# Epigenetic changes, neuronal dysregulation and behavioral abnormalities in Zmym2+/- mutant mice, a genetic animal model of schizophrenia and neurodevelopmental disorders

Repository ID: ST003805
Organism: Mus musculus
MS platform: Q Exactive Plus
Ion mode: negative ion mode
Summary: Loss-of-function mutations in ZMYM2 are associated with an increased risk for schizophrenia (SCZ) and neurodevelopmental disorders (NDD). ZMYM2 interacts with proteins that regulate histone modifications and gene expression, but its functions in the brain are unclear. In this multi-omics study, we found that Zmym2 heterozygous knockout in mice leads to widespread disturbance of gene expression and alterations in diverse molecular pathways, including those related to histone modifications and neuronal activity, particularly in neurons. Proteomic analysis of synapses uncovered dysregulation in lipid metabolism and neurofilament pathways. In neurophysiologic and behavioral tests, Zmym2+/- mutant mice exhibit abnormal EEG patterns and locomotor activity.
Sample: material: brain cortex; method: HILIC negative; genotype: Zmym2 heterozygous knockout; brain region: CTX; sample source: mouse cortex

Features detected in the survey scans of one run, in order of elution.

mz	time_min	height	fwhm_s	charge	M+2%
95.980	14.34	1.5e5	3	-	-
407.282	14.34	6.0e5	57	-	-
249.023	14.34	1.9e5	23	1	-
297.153	14.34	1.6e5	14	-	-
130.087	14.34	1.5e5	7	-	-
73.030	14.36	2.7e5	3	-	-
99.009	14.36	1.2e5	5	-	-
96.976	14.36	1.8e5	40	-	-
95.980	14.36	1.4e5	2	-	-
172.951	14.38	2.2e5	14	-	-
95.980	14.40	1.3e5	3	-	-
311.169	14.41	5.8e5	7	-	-
293.180	14.41	4.2e5	7	1	6
79.957	14.41	1.6e5	7	-	-
173.009	14.41	1.4e5	46	-	-
172.951	14.42	2.1e5	13	-	-
89.024	14.42	7.2e5	2	-	-
281.249	14.43	2.0e5	10	-	-
123.992	14.44	1.7e5	14	-	-
73.030	14.44	2.8e5	3	-	-
172.966	14.44	1.8e5	10	-	-
433.297	14.45	8.9e5	59	-	-
325.185	14.45	5.9e5	7	-	-
108.996	14.45	5.9e5	10	-	-
95.980	14.45	1.3e5	1	-	-
89.024	14.47	6.9e5	6	-	-
136.937	14.47	2.9e5	13	-	-
269.249	14.47	2.4e5	88	-	-
90.986	14.47	2.3e5	13	-	-
130.087	14.47	1.7e5	47	-	-
73.029	14.49	2.6e5	2	-	-
339.201	14.49	2.6e5	6	1	-
79.957	14.49	1.5e5	2	-	-
390.255	14.50	2.4e5	63	-	-
73.030	14.51	2.3e5	2	-	-
108.996	14.51	6.0e5	3	-	-
95.980	14.51	1.4e5	4	-	-
123.991	14.53	1.7e5	2	-	-
90.986	14.53	2.3e5	2	-	-
108.996	14.54	7.8e5	3	1	-
89.024	14.56	6.4e5	2	-	-
73.030	14.56	2.8e5	6	-	-
95.980	14.56	1.4e5	2	-	-
123.991	14.57	1.6e5	2	-	-
172.966	14.58	1.8e5	12	-	-
79.957	14.58	1.7e5	12	-	-
253.021	14.59	2.8e5	134	-	-
154.941	14.59	1.6e5	5	-	-
124.999	14.59	1.4e5	20	-	-
172.950	14.59	1.7e5	11	-	-
172.951	14.61	1.7e5	12	-	-
78.967	14.63	1.5e5	28	-	-
123.992	14.64	1.7e5	4	-	-
90.986	14.64	3.4e5	5	-	-
95.980	14.64	1.6e5	6	-	-
89.024	14.65	5.8e5	2	-	-
154.942	14.65	1.4e5	2	-	-
123.992	14.67	2.0e5	3	-	-
108.996	14.68	1.1e6	4	-	-
89.024	14.68	5.7e5	2	-	-
77.970	14.68	2.6e5	25	-	-
94.979	14.68	1.2e5	7	-	-
156.944	14.68	1.3e6	18	-	-
174.059	14.69	1.2e5	58	-	-
89.024	14.70	6.3e5	10	-	-
124.999	14.70	1.7e5	7	-	-
73.030	14.70	2.8e5	3	1	-
90.986	14.71	4.6e5	4	-	-
123.991	14.71	1.7e5	1	-	-
136.937	14.72	2.8e5	15	-	-
122.976	14.73	1.2e6	4	-	-
95.980	14.74	1.6e5	9	-	-
73.030	14.75	2.7e5	3	-	-
122.976	14.77	1.3e6	2	-	-
90.986	14.77	5.0e5	4	-	-
79.957	14.77	1.3e5	20	-	-
172.966	14.77	1.5e5	12	-	-
73.030	14.78	2.6e5	3	-	-
172.951	14.78	1.6e5	7	-	-
122.976	14.80	1.2e6	3	-	-
124.999	14.80	1.6e5	5	-	-
77.970	14.82	2.6e5	7	-	-
73.030	14.83	2.7e5	3	-	-
78.967	14.83	2.2e5	16	-	-
95.980	14.83	1.6e5	3	-	-
123.992	14.84	2.0e5	4	-	-
123.012	14.85	1.2e5	8	-	-
77.970	14.86	2.7e5	3	-	-
136.937	14.87	2.4e5	2	-	-
172.950	14.87	1.4e5	6	-	-
122.976	14.88	1.1e6	4	-	-
90.986	14.88	6.3e5	3	-	-
124.999	14.89	1.7e5	3	-	-
95.980	14.89	1.5e5	4	-	-
123.992	14.90	2.2e5	3	-	-
77.970	14.91	2.8e5	3	-	-
73.030	14.91	2.7e5	4	-	-
123.012	14.91	1.4e5	4	-	-
123.991	14.92	2.3e5	1	-	-
124.999	14.92	1.9e5	2	-	-
172.951	14.93	1.3e5	7	-	-
136.937	14.93	2.5e5	3	-	-
95.980	14.94	1.6e5	2	-	-
248.974	14.94	1.0e6	87	-	-
123.992	14.94	2.4e5	3	-	-
122.976	14.95	1.0e6	2	-	-
176.043	14.95	3.8e5	53	-	-
124.999	14.95	2.2e5	5	-	-
136.937	14.95	2.4e5	6	-	-
90.986	14.96	6.8e5	4	-	-
123.012	14.96	1.6e5	3	-	-
154.942	14.96	1.2e5	6	-	-
172.951	14.97	1.4e5	7	-	-
154.941	14.97	1.3e5	5	-	-
122.976	14.97	1.1e6	2	-	-
90.986	14.99	7.3e5	1	-	-
73.030	14.99	2.6e5	3	-	-
123.992	15.00	2.2e5	2	-	-
90.986	15.01	8.1e5	2	-	-
89.024	15.01	4.2e5	1	-	-
77.970	15.01	3.1e5	6	-	-
123.012	15.02	1.9e5	1	-	-
122.976	15.02	9.4e5	2	-	-
169.963	15.04	1.5e5	25	-	-
73.030	15.05	2.7e5	3	1	-
136.937	15.05	2.0e5	1	-	-
95.980	15.05	1.5e5	6	-	-
78.967	15.05	2.2e5	12	-	-
90.986	15.06	9.4e5	3	-	-
172.951	15.06	1.3e5	9	-	-
77.970	15.06	2.8e5	2	-	-
136.937	15.07	2.2e5	2	-	-
123.012	15.07	2.2e5	3	-	-
94.979	15.07	1.3e5	8	-	-
124.999	15.08	2.0e5	5	1	-
174.059	15.08	1.2e5	2	-	-
122.976	15.09	9.1e5	2	-	-
73.030	15.09	2.5e5	2	-	-
95.980	15.09	1.6e5	7	-	-
89.024	15.09	4.5e5	7	-	-
156.944	15.09	1.0e6	59	-	-
123.992	15.09	2.5e5	3	-	-
73.030	15.10	2.8e5	2	1	-
124.999	15.10	2.2e5	2	-	-
136.937	15.10	2.2e5	2	-	-
123.012	15.12	2.3e5	3	-	-
123.991	15.12	2.2e5	1	-	-
155.947	15.13	1.5e6	2	-	-
122.976	15.14	8.6e5	2	-	-
123.992	15.14	2.7e5	5	-	-
89.024	15.15	4.0e5	4	-	-
73.030	15.15	2.5e5	3	-	-
124.999	15.15	2.3e5	2	-	-
123.012	15.16	3.0e5	3	-	-
90.986	15.18	1.1e6	7	-	-
122.976	15.18	8.0e5	3	-	-
136.937	15.19	2.1e5	3	-	-
155.947	15.21	1.4e6	3	-	-
97.988	15.21	1.3e5	24	-	-
122.976	15.22	7.9e5	2	-	-
90.986	15.23	1.1e6	3	-	-
123.012	15.23	3.2e5	4	-	-
130.087	15.23	1.2e5	6	-	-
123.057	15.25	1.3e5	23	-	-
136.937	15.26	2.0e5	4	-	-
155.947	15.26	1.4e6	2	-	-
123.012	15.26	4.0e5	4	-	-
77.970	15.26	3.4e5	13	-	-
123.992	15.26	2.7e5	6	-	-
95.980	15.27	1.5e5	7	-	-
122.976	15.28	7.7e5	3	-	-
124.999	15.29	2.3e5	4	-	-
174.059	15.29	1.2e5	7	-	-
193.054	15.30	2.7e5	101	-	-
136.937	15.30	1.9e5	1	-	-
122.976	15.31	5.8e5	1	-	-
155.947	15.32	1.3e6	1	-	-
158.912	15.32	1.3e5	73	-	-
95.980	15.32	1.5e5	2	-	-
155.947	15.33	1.3e6	6	-	-
124.999	15.33	2.3e5	6	1	-
136.937	15.34	1.8e5	2	-	-
95.980	15.35	1.4e5	2	-	-
97.988	15.35	1.2e5	3	-	-
123.012	15.36	4.7e5	3	-	-
73.030	15.36	2.7e5	2	-	-
77.970	15.37	3.4e5	2	-	-
109.996	15.37	1.7e5	24	-	-
73.030	15.38	2.4e5	2	-	-
136.937	15.38	1.7e5	2	-	-
123.057	15.38	1.4e5	8	-	-
112.052	15.40	3.0e5	35	-	-
136.937	15.40	1.7e5	2	-	-
89.024	15.40	3.7e5	17	-	-
122.976	15.40	5.9e5	2	-	-
123.992	15.40	2.8e5	2	-	-
73.030	15.40	2.7e5	3	-	-
95.980	15.41	1.6e5	4	-	-
124.999	15.42	2.1e5	1	-	-
155.947	15.42	1.2e6	4	-	-
